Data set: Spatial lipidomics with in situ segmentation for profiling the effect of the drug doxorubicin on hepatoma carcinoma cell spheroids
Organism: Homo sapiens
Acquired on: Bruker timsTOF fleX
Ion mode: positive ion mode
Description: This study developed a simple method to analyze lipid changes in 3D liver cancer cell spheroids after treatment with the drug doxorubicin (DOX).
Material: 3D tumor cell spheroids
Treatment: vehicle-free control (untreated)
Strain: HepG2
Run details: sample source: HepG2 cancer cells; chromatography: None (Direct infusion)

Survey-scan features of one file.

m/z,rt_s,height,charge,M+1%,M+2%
732.544,503,8.0e3,1,52,-
786.591,503,5.0e3,1,51,-
395.111,504,9.9e3,1,17,4
261.084,504,5.7e3,1,12,5
273.035,505,1.8e4,1,20,-
361.967,505,1.3e4,1,39,7
344.965,505,5.2e3,1,18,-
184.070,505,8.2e3,1,9,-
395.111,506,1.1e4,1,16,-
495.708,506,2.4e4,-,-,-
364.810,506,1.2e4,-,-,-
246.806,506,8.9e3,-,-,-
494.715,506,8.4e3,-,-,-
433.233,506,7.9e3,1,39,12
250.916,506,6.5e3,-,-,-
337.823,506,5.2e3,-,-,-
386.811,506,5.1e3,-,-,-
380.820,506,4.8e3,-,-,-
333.014,506,8.6e3,1,14,-
283.056,506,5.0e3,1,27,-
361.967,507,1.1e4,1,34,8
357.973,507,5.8e3,1,28,18
247.085,507,5.7e3,1,14,-
273.036,507,2.1e4,1,14,-
361.967,507,8.6e3,1,35,-
333.014,507,5.4e3,1,18,-
283.057,508,9.9e3,1,25,-
395.111,508,8.9e3,1,15,-
273.036,508,9.0e3,-,-,-
395.111,508,7.7e3,1,15,-
184.070,509,2.6e4,1,6,-
760.575,509,1.6e4,1,47,18
732.545,509,1.3e4,1,47,-
786.590,509,6.5e3,1,50,-
758.559,509,6.1e3,1,42,-
754.526,509,5.9e3,1,42,-
706.529,509,8.0e3,1,41,10
734.559,509,5.6e3,-,-,-
184.070,510,2.3e4,-,-,-
457.013,510,5.7e3,-,-,-
